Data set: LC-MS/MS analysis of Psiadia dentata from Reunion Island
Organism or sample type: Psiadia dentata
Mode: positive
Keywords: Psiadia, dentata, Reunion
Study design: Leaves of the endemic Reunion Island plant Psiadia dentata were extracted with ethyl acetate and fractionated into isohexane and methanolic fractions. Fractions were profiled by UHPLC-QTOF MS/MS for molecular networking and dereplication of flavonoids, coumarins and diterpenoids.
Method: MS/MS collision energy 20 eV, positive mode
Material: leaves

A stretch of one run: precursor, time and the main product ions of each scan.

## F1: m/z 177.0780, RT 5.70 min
56.965, 36%
84.960, 8%
91.054, 28%
97.991, 20%
105.070, 15%
107.086, 7%
115.024, 9%
115.055, 8%
116.002, 11%
117.070, 32%
119.028, 17%
119.050, 9%
125.003, 12%
133.025, 27%
133.066, 8%
133.101, 70%
134.012, 23%
136.046, 31%
138.992, 7%
145.052, 11%
147.023, 9%
152.023, 100%
156.028, 7%
160.021, 8%
161.029, 56%
161.096, 39%
169.026, 8%
174.984, 9%

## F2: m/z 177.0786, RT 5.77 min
56.965, 57%
91.054, 30%
93.070, 10%
97.991, 20%
105.070, 19%
107.085, 16%
115.055, 10%
116.001, 17%
117.070, 29%
119.028, 25%
119.050, 10%
123.039, 8%
125.002, 13%
133.025, 39%
133.101, 83%
134.013, 23%
134.105, 7%
136.046, 34%
145.051, 8%
147.023, 24%
152.023, 100%
156.028, 14%
160.020, 15%
161.028, 70%
161.096, 42%
164.041, 9%
167.023, 8%
169.026, 17%

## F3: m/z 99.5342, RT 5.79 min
56.965, 100%
60.044, 4%
74.975, 4%
79.018, 19%
87.004, 12%
88.023, 67%
92.986, 5%
95.009, 10%
96.008, 5%
97.008, 9%
97.028, 30%

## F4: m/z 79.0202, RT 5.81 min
46.995, 5%
56.965, 100%
61.011, 6%
62.019, 5%
62.991, 7%
63.998, 40%
67.511, 14%
74.974, 8%
76.515, 46%
79.018, 28%

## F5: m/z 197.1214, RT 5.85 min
81.070, 5%
91.054, 11%
93.070, 17%
95.049, 6%
105.070, 14%
107.086, 54%
108.089, 5%
109.065, 5%
109.102, 6%
119.086, 5%
121.065, 5%
125.003, 8%
133.101, 61%
134.105, 7%
135.117, 34%
136.120, 5%
137.060, 5%
151.112, 7%
161.096, 38%
179.107, 100%
180.110, 14%

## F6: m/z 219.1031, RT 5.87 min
56.965, 10%
84.960, 16%
91.055, 8%
93.069, 10%
95.085, 15%
105.070, 10%
119.085, 13%
120.030, 8%
121.101, 10%
133.100, 20%
138.991, 18%
145.101, 11%
147.118, 14%
149.013, 9%
153.009, 9%
154.932, 8%
159.117, 18%
160.021, 10%
160.112, 10%
161.095, 11%
167.023, 12%
169.026, 9%
190.953, 15%
216.176, 40%
217.105, 43%
217.159, 32%
217.178, 25%
219.099, 100%

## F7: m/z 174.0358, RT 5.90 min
56.965, 27%
84.960, 29%
90.903, 18%
91.054, 14%
95.086, 14%
97.008, 53%
97.991, 17%
99.003, 17%
105.070, 19%
118.035, 40%
120.024, 18%
122.020, 62%
125.003, 34%
131.929, 22%
132.003, 15%
133.101, 50%
134.012, 17%
138.992, 35%
144.936, 23%
148.019, 43%
149.941, 24%
150.014, 57%
152.023, 100%
160.021, 16%
161.029, 36%
161.096, 19%
167.952, 34%
169.027, 15%

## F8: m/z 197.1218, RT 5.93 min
81.070, 5%
91.054, 15%
93.070, 18%
95.049, 6%
105.070, 17%
107.085, 55%
108.089, 5%
109.065, 5%
109.101, 6%
119.086, 6%
121.065, 5%
125.003, 6%
133.101, 68%
134.104, 8%
135.117, 38%
136.120, 5%
137.060, 5%
137.097, 6%
151.112, 7%
161.096, 38%
162.100, 5%
179.107, 100%
180.110, 16%

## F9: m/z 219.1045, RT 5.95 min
56.965, 26%
84.960, 33%
91.055, 18%
95.085, 38%
105.069, 26%
107.086, 28%
119.086, 32%
133.102, 44%
135.117, 24%
138.992, 39%
145.101, 21%
147.117, 21%
157.102, 26%
159.118, 32%
160.020, 31%
160.112, 19%
161.132, 19%
163.112, 21%
167.024, 23%
169.026, 20%
190.955, 26%
194.982, 20%
201.165, 19%
208.965, 23%
216.176, 91%
217.104, 100%
217.159, 61%
217.179, 39%

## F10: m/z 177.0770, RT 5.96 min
56.965, 41%
91.054, 28%
93.070, 6%
97.009, 6%
97.991, 23%
105.070, 18%
107.085, 9%
110.996, 6%
115.023, 6%
115.055, 5%
116.002, 15%
117.070, 24%
119.049, 13%
119.085, 7%
123.057, 7%
124.028, 7%
125.003, 9%
133.101, 84%
134.013, 20%
134.104, 9%
136.046, 30%
138.991, 7%
143.018, 8%
145.051, 12%
152.023, 100%
161.028, 62%
161.096, 42%
174.985, 7%

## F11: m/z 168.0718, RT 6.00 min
56.965, 10%
84.960, 94%
97.007, 12%
102.970, 15%
120.981, 30%
125.986, 6%
128.144, 4%
133.101, 8%
138.992, 100%
143.997, 8%
148.019, 9%
152.023, 8%
161.029, 5%
162.008, 12%

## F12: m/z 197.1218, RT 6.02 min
81.070, 5%
91.054, 14%
93.070, 17%
95.049, 6%
105.070, 14%
106.992, 5%
107.086, 54%
108.089, 6%
109.102, 6%
119.086, 6%
123.117, 4%
125.002, 7%
133.101, 64%
134.105, 7%
135.117, 39%
136.120, 5%
137.059, 6%
137.096, 5%
151.112, 7%
161.096, 39%
162.100, 7%
179.107, 100%
180.110, 14%

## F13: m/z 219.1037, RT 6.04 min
56.965, 19%
81.070, 21%
84.959, 32%
95.086, 28%
107.086, 25%
119.086, 21%
121.102, 15%
131.003, 17%
133.101, 24%
135.118, 17%
138.992, 28%
145.101, 17%
147.116, 22%
157.100, 18%
159.117, 35%
160.022, 39%
160.111, 28%
161.096, 16%
161.133, 26%
167.023, 24%
169.026, 17%
190.953, 31%
201.164, 23%
208.964, 19%
216.175, 100%
217.105, 74%
217.160, 46%
217.178, 55%

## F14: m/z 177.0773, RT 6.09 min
56.965, 35%
74.931, 6%
84.960, 7%
91.054, 23%
93.071, 7%
97.991, 22%
105.070, 20%
107.085, 10%
115.023, 10%
115.054, 8%
116.002, 10%
117.070, 25%
119.049, 12%
119.085, 7%
123.058, 7%
125.003, 8%
133.065, 6%
133.101, 75%
134.013, 18%
134.105, 8%
135.117, 7%
136.047, 26%
143.049, 6%
145.051, 11%
152.023, 100%
161.028, 54%
161.096, 32%
174.986, 7%

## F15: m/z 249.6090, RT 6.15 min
81.071, 15%
85.065, 24%
98.975, 27%
107.086, 29%
119.086, 23%
121.101, 26%
123.080, 16%
123.118, 17%
133.101, 22%
134.997, 21%
138.992, 27%
145.102, 26%
153.008, 25%
159.117, 21%
161.097, 38%
163.112, 19%
173.133, 20%
175.112, 41%
182.077, 23%
187.149, 16%
189.092, 18%
191.085, 17%
191.144, 44%
193.050, 100%
215.144, 22%
224.929, 17%
233.154, 33%
239.039, 26%

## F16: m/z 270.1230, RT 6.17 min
85.065, 58%
93.069, 46%
95.085, 65%
98.975, 66%
107.086, 53%
116.986, 41%
119.086, 39%
121.102, 39%
123.080, 42%
133.101, 49%
134.997, 68%
138.992, 50%
149.097, 42%
153.008, 48%
158.013, 55%
161.095, 42%
161.132, 47%
176.023, 62%
182.078, 72%
185.083, 46%
191.084, 63%
192.091, 40%
193.050, 100%
197.083, 55%
206.087, 46%
212.088, 95%
221.095, 44%
233.153, 68%

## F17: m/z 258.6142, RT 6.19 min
81.070, 11%
95.085, 13%
98.975, 76%
107.085, 21%
116.986, 19%
119.086, 11%
121.101, 20%
134.997, 46%
140.002, 13%
153.007, 42%
158.013, 15%
161.096, 11%
168.080, 32%
169.088, 14%
177.086, 21%
179.107, 13%
189.085, 16%
190.076, 21%
191.083, 24%
197.082, 23%
197.117, 33%
199.081, 17%
206.089, 18%
211.080, 11%
219.099, 100%
220.102, 12%
237.110, 16%
243.174, 11%

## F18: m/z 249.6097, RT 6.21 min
59.049, 36%
95.086, 42%
98.975, 48%
105.070, 45%
107.086, 54%
109.065, 35%
121.101, 41%
133.101, 43%
134.996, 61%
145.101, 49%
147.117, 47%
154.020, 47%
157.102, 34%
159.118, 34%
161.097, 36%
163.112, 48%
171.116, 35%
173.095, 40%
175.111, 100%
177.092, 38%
182.077, 35%
187.149, 51%
189.128, 39%
191.105, 41%
191.143, 65%
193.049, 62%
215.143, 54%
233.152, 98%

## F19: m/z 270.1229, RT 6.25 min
85.064, 56%
95.085, 50%
98.976, 67%
107.086, 39%
109.064, 36%
119.086, 49%
121.102, 44%
133.101, 34%
138.991, 42%
145.100, 41%
147.117, 38%
149.095, 40%
153.007, 84%
163.111, 35%
173.097, 45%
175.112, 46%
176.024, 63%
182.078, 83%
183.085, 36%
191.083, 100%
191.106, 43%
191.143, 41%
192.092, 47%
203.084, 43%
212.089, 65%
221.094, 83%
233.154, 57%
267.156, 56%

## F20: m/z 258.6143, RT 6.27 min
95.086, 11%
98.975, 56%
107.086, 12%
116.986, 15%
121.101, 22%
133.101, 14%
134.997, 31%
153.007, 42%
158.013, 17%
161.096, 10%
168.081, 31%
176.024, 12%
177.086, 12%
178.093, 11%
181.071, 10%
187.148, 11%
189.086, 11%
190.076, 25%
191.084, 24%
197.084, 15%
197.117, 32%
199.081, 20%
200.088, 12%
206.088, 11%
219.099, 100%
237.110, 17%
241.159, 12%
243.176, 11%

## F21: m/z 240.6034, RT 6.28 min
56.965, 36%
57.070, 26%
84.960, 51%
89.059, 26%
91.054, 25%
93.070, 41%
98.975, 93%
107.085, 42%
109.102, 30%
116.986, 29%
119.086, 52%
121.102, 43%
131.085, 36%
133.101, 45%
134.997, 69%
135.117, 29%
138.991, 54%
147.116, 24%
153.007, 100%
159.117, 38%
161.095, 27%
168.080, 29%
175.148, 28%
177.086, 33%
180.019, 24%
187.148, 42%
191.084, 26%
223.060, 44%

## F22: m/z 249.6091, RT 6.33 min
85.064, 31%
95.086, 21%
98.974, 30%
107.086, 32%
109.101, 24%
119.086, 26%
121.101, 34%
133.101, 39%
135.081, 25%
145.101, 44%
147.117, 26%
153.007, 26%
154.019, 25%
161.096, 69%
173.097, 31%
175.111, 46%
189.126, 28%
190.021, 100%
191.106, 21%
191.143, 52%
193.121, 23%
204.019, 62%
205.159, 34%
213.023, 81%
215.143, 24%
224.926, 35%
231.137, 26%
233.153, 68%

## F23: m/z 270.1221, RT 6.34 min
85.065, 50%
93.070, 42%
95.086, 47%
98.976, 64%
99.044, 33%
107.086, 51%
121.101, 42%
123.081, 35%
133.102, 42%
138.992, 59%
147.118, 40%
153.008, 43%
158.013, 32%
163.112, 37%
173.133, 40%
175.112, 52%
176.078, 35%
182.078, 59%
183.086, 33%
191.084, 79%
191.143, 51%
192.092, 43%
203.082, 65%
212.088, 100%
215.143, 34%
221.094, 91%
230.099, 46%
233.153, 74%

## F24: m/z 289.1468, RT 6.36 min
84.959, 59%
90.977, 79%
95.086, 61%
105.069, 60%
107.085, 85%
109.102, 86%
111.081, 84%
119.086, 67%
121.101, 84%
135.117, 82%
138.992, 91%
145.100, 79%
147.116, 65%
159.118, 89%
161.134, 70%
173.131, 71%
175.109, 66%
187.147, 62%
189.127, 66%
191.143, 61%
223.057, 65%
233.153, 84%
240.910, 78%
245.073, 66%
250.939, 75%
258.921, 100%
273.145, 66%
287.145, 64%

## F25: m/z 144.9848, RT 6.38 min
56.965, 14%
58.066, 6%
62.929, 34%
64.927, 15%
84.960, 31%
97.008, 15%
98.950, 10%
99.092, 56%
100.949, 5%
102.970, 4%
103.956, 5%
104.008, 4%
112.099, 5%
120.024, 5%
120.981, 12%
121.966, 100%
122.019, 28%
123.964, 42%
131.962, 9%
138.991, 40%

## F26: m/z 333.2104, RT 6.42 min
111.081, 50%
121.102, 22%
133.102, 29%
137.096, 30%
151.039, 28%
187.149, 29%
197.133, 24%
211.147, 26%
215.144, 34%
227.180, 25%
229.158, 22%
239.143, 48%
245.189, 31%
251.180, 24%
255.174, 42%
257.153, 62%
267.173, 24%
269.190, 47%
273.184, 73%
275.163, 46%
285.184, 38%
287.199, 21%
297.185, 98%
298.188, 27%
315.195, 100%
316.197, 24%
331.211, 26%
333.206, 94%

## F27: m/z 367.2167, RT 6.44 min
111.081, 50%
121.102, 27%
133.101, 21%
159.118, 22%
175.148, 21%
213.075, 26%
255.137, 31%
255.173, 18%
257.189, 25%
273.147, 37%
273.185, 33%
285.184, 42%
291.158, 32%
295.170, 31%
301.179, 23%
303.195, 39%
309.168, 29%
313.181, 69%
315.194, 31%
319.190, 21%
321.204, 19%
331.190, 75%
332.194, 19%
333.206, 34%
337.202, 45%
349.201, 96%
351.216, 56%
367.212, 100%

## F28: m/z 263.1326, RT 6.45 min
81.069, 13%
95.085, 27%
98.975, 12%
107.086, 11%
109.102, 14%
119.085, 14%
121.099, 12%
123.116, 12%
133.101, 17%
138.991, 15%
142.036, 11%
145.101, 19%
147.117, 17%
153.007, 18%
159.118, 14%
161.132, 19%
162.010, 13%
174.080, 11%
176.023, 10%
179.034, 100%
180.020, 11%
180.038, 13%
187.149, 11%
205.123, 12%
215.143, 14%
219.099, 36%
233.113, 13%
261.130, 79%

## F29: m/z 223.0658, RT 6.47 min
81.070, 41%
84.959, 32%
93.070, 49%
95.086, 56%
97.064, 63%
98.975, 100%
107.086, 59%
109.065, 33%
109.101, 33%
119.085, 54%
121.102, 57%
123.080, 36%
123.115, 31%
133.101, 67%
134.996, 65%
137.059, 46%
137.095, 36%
138.991, 55%
147.118, 41%
149.097, 33%
153.007, 96%
161.130, 52%
162.007, 38%
163.040, 33%
165.008, 37%
180.018, 35%
184.971, 33%
208.036, 53%

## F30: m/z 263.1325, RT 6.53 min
81.070, 5%
95.085, 8%
98.975, 5%
105.070, 6%
107.085, 8%
119.085, 5%
121.102, 6%
133.101, 9%
145.101, 6%
147.117, 7%
153.007, 6%
158.013, 6%
159.115, 6%
161.096, 7%
161.132, 7%
176.023, 5%
179.034, 100%
179.106, 5%
180.017, 5%
180.038, 10%
183.084, 5%
201.163, 5%
209.155, 5%
219.099, 85%
220.102, 25%
237.109, 14%
238.113, 5%
261.132, 25%

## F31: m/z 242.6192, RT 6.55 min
56.965, 34%
81.069, 23%
84.960, 34%
93.070, 27%
95.086, 31%
98.975, 48%
105.070, 38%
107.086, 33%
109.102, 28%
119.085, 27%
121.101, 67%
133.100, 66%
135.117, 37%
137.060, 100%
138.991, 47%
145.101, 37%
147.117, 27%
149.096, 32%
162.008, 30%
163.112, 38%
165.006, 25%
175.113, 25%
179.106, 28%
180.018, 53%
183.087, 27%
192.090, 25%
215.022, 28%
217.074, 27%

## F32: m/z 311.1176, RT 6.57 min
115.086, 9%
121.101, 6%
133.101, 7%
145.101, 4%
159.117, 4%
209.045, 100%
210.048, 11%
263.080, 11%
266.912, 5%
271.084, 5%
286.931, 4%
309.096, 11%
309.168, 12%

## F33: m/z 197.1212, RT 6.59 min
56.965, 6%
81.070, 7%
91.054, 14%
93.070, 16%
105.070, 15%
106.992, 10%
107.086, 57%
109.066, 5%
109.102, 6%
119.086, 8%
121.065, 5%
125.002, 18%
133.101, 59%
134.105, 8%
135.117, 37%
137.059, 6%
137.096, 6%
143.054, 12%
146.962, 6%
151.111, 5%
155.070, 5%
161.096, 36%
162.100, 6%
176.014, 6%
176.115, 5%
179.107, 100%
180.110, 14%
197.117, 27%

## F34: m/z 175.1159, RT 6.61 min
56.965, 16%
90.903, 6%
91.054, 10%
97.991, 8%
105.070, 23%
107.085, 6%
119.086, 15%
121.065, 20%
122.019, 18%
125.002, 7%
129.038, 27%
133.065, 14%
134.012, 7%
134.049, 24%
138.044, 6%
142.077, 8%
143.054, 100%
145.065, 12%
146.072, 22%
147.080, 28%
147.116, 12%
150.015, 21%
152.024, 9%
152.060, 18%
160.088, 45%
161.091, 6%
167.951, 6%
173.130, 6%

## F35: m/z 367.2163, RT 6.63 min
111.080, 46%
121.102, 15%
133.101, 17%
149.132, 13%
175.148, 15%
213.076, 35%
245.152, 14%
255.138, 22%
256.182, 12%
257.189, 16%
267.174, 12%
273.149, 32%
285.184, 29%
287.199, 13%
291.159, 54%
295.169, 23%
301.178, 15%
303.195, 28%
309.169, 36%
313.180, 56%
314.183, 16%
319.190, 18%
331.190, 50%
332.194, 13%
337.201, 34%
349.199, 70%
350.203, 13%
367.211, 100%

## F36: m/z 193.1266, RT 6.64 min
56.965, 5%
85.065, 93%
86.068, 6%
98.097, 6%
105.070, 11%
119.086, 7%
121.065, 19%
121.966, 8%
123.964, 30%
133.065, 8%
135.044, 9%
135.080, 23%
146.072, 8%
147.081, 16%
147.117, 8%
160.088, 17%
174.149, 10%
175.112, 100%
176.115, 19%

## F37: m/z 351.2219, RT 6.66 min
85.065, 35%
109.101, 37%
111.081, 48%
121.101, 37%
133.101, 42%
147.116, 33%
175.112, 100%
187.147, 32%
215.143, 31%
243.174, 31%
255.174, 36%
257.154, 46%
267.088, 30%
267.175, 35%
271.170, 36%
273.150, 36%
273.184, 48%
275.163, 44%
285.184, 56%
291.159, 37%
295.171, 35%
297.185, 42%
303.195, 63%
313.181, 49%
315.196, 84%
331.190, 57%
333.206, 76%
349.201, 65%

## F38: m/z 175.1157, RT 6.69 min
56.965, 14%
67.055, 5%
91.054, 11%
105.070, 19%
107.085, 4%
119.086, 17%
121.065, 19%
122.019, 12%
125.002, 6%
129.039, 20%
133.065, 12%
134.049, 23%
138.044, 8%
142.078, 5%
143.054, 100%
144.936, 5%
145.064, 9%
145.101, 4%
146.072, 18%
147.081, 31%
147.117, 9%
150.014, 13%
152.023, 8%
152.060, 12%
157.101, 5%
160.089, 41%
173.097, 5%
175.112, 92%

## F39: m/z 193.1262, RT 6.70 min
56.965, 7%
85.065, 91%
86.068, 6%
91.054, 5%
98.096, 6%
105.070, 14%
105.963, 4%
107.086, 6%
107.960, 5%
119.086, 9%
121.065, 19%
121.966, 11%
123.964, 43%
133.065, 7%
133.101, 5%
135.044, 13%
135.081, 19%
135.117, 6%
137.096, 9%
146.072, 6%
147.081, 12%
147.117, 13%
160.088, 18%
163.070, 6%
173.096, 6%
174.149, 11%
175.112, 100%
176.116, 13%

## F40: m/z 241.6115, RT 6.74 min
56.965, 45%
81.070, 40%
85.065, 39%
93.070, 56%
95.085, 46%
98.975, 70%
105.070, 42%
107.086, 47%
109.065, 38%
109.102, 46%
119.086, 37%
121.102, 61%
123.080, 64%
133.101, 61%
145.101, 94%
147.118, 42%
149.096, 76%
153.008, 57%
159.118, 36%
161.132, 36%
175.015, 100%
177.089, 36%
177.129, 37%
180.019, 39%
182.079, 38%
191.084, 52%
192.091, 44%
215.024, 44%

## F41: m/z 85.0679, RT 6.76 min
55.018, 7%
56.051, 14%
56.965, 100%
58.962, 8%
58.998, 19%
60.958, 38%
64.956, 6%
69.028, 8%
71.952, 74%
74.976, 19%
77.014, 7%
78.968, 8%
79.974, 8%
80.034, 8%
82.015, 17%
82.937, 7%

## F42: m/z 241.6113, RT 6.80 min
56.965, 64%
60.044, 49%
81.070, 46%
93.069, 84%
95.086, 47%
98.975, 71%
99.044, 65%
105.070, 52%
107.085, 53%
109.065, 52%
109.101, 44%
119.086, 87%
121.101, 65%
123.081, 47%
133.101, 100%
135.117, 55%
143.997, 46%
145.101, 79%
147.118, 61%
153.007, 46%
163.112, 53%
175.016, 53%
180.018, 50%
183.084, 45%
191.083, 44%
192.091, 46%
197.084, 64%
206.088, 44%

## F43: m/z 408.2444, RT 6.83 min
60.045, 45%
101.060, 19%
102.056, 100%
131.085, 20%
149.133, 17%
151.039, 22%
217.158, 17%
225.164, 21%
239.055, 24%
243.171, 38%
247.087, 18%
259.168, 20%
271.170, 25%
289.179, 34%
295.168, 21%
301.178, 29%
313.181, 32%
319.190, 22%
330.206, 29%
331.186, 21%
372.217, 24%
379.173, 18%
381.051, 36%
390.224, 62%
391.229, 19%
405.186, 35%
406.190, 21%
406.221, 18%

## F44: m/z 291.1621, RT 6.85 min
107.049, 38%
109.101, 10%
133.101, 8%
145.102, 8%
149.023, 56%
153.018, 84%
154.021, 9%
159.116, 8%
167.033, 11%
175.112, 9%
195.028, 13%
199.148, 13%
215.070, 70%
216.073, 12%
217.157, 10%
221.044, 12%
231.092, 10%
233.044, 27%
243.065, 100%
244.067, 16%
247.083, 19%
248.006, 11%
249.102, 42%
267.110, 10%
271.060, 24%
273.143, 12%
275.091, 34%
289.140, 99%

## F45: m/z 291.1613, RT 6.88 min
95.086, 7%
97.064, 7%
107.049, 14%
107.086, 7%
119.086, 6%
121.101, 6%
133.101, 6%
149.023, 24%
153.019, 27%
157.101, 6%
167.034, 6%
177.127, 6%
199.147, 7%
215.070, 24%
215.145, 6%
221.045, 16%
233.045, 10%
243.066, 48%
244.067, 8%
247.085, 14%
249.101, 31%
250.103, 6%
267.109, 8%
271.060, 12%
273.146, 13%
275.090, 26%
289.066, 6%
289.141, 100%

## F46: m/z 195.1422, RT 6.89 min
56.965, 35%
81.070, 23%
83.049, 18%
85.065, 49%
91.054, 29%
93.070, 38%
95.086, 28%
105.070, 34%
107.086, 55%
109.065, 19%
109.102, 16%
119.086, 49%
121.064, 39%
121.101, 14%
133.101, 56%
135.044, 37%
135.081, 24%
135.117, 73%
137.096, 100%
147.117, 24%
149.133, 19%
152.023, 14%
159.117, 35%
161.096, 24%
175.112, 42%
177.127, 80%
179.107, 51%
193.050, 15%

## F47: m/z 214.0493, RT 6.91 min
56.965, 59%
59.050, 41%
84.959, 52%
93.070, 30%
97.991, 27%
107.086, 45%
109.101, 28%
119.086, 38%
133.102, 29%
134.013, 26%
135.117, 55%
138.992, 51%
143.085, 26%
145.101, 43%
147.118, 31%
149.941, 32%
152.143, 32%
157.101, 46%
159.117, 67%
160.112, 100%
163.070, 39%
167.952, 37%
170.153, 28%
171.067, 39%
172.075, 32%
179.107, 39%
197.117, 29%
198.149, 36%

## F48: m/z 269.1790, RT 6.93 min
83.049, 34%
85.065, 52%
95.085, 35%
99.044, 35%
105.070, 30%
107.086, 34%
109.064, 31%
119.085, 32%
131.085, 32%
145.101, 37%
147.117, 36%
163.112, 38%
173.095, 29%
173.132, 29%
175.112, 66%
183.086, 32%
189.128, 32%
191.106, 38%
191.142, 60%
205.159, 30%
215.143, 32%
220.085, 30%
229.092, 28%
233.153, 100%
247.085, 56%
249.101, 69%
267.120, 74%
267.157, 61%

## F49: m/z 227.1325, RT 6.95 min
56.965, 18%
69.070, 12%
84.960, 13%
93.070, 11%
95.049, 15%
95.086, 11%
99.044, 16%
107.086, 11%
109.065, 15%
121.102, 12%
123.081, 14%
138.992, 14%
149.096, 18%
162.007, 12%
163.112, 17%
166.063, 17%
168.079, 13%
178.100, 33%
179.107, 15%
180.018, 18%
181.086, 100%
181.951, 22%
182.089, 16%
193.045, 21%
194.094, 28%
202.050, 13%
209.117, 32%
224.065, 14%

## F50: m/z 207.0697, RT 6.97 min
56.965, 11%
84.960, 7%
91.054, 5%
105.070, 8%
107.049, 5%
107.085, 6%
116.002, 5%
121.065, 7%
134.072, 9%
136.052, 14%
138.991, 8%
145.101, 8%
148.052, 24%
149.096, 7%
151.076, 100%
152.079, 12%
156.081, 6%
163.039, 31%
163.073, 8%
164.046, 6%
176.082, 8%
178.026, 8%
179.071, 47%
180.074, 8%
191.034, 47%
192.041, 43%
193.046, 6%
194.021, 13%

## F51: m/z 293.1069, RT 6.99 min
123.043, 5%
181.084, 4%
209.045, 7%
221.045, 29%
245.034, 7%
247.086, 4%
249.076, 9%
249.101, 4%
260.068, 6%
273.145, 6%
275.091, 14%
290.146, 4%
291.157, 100%
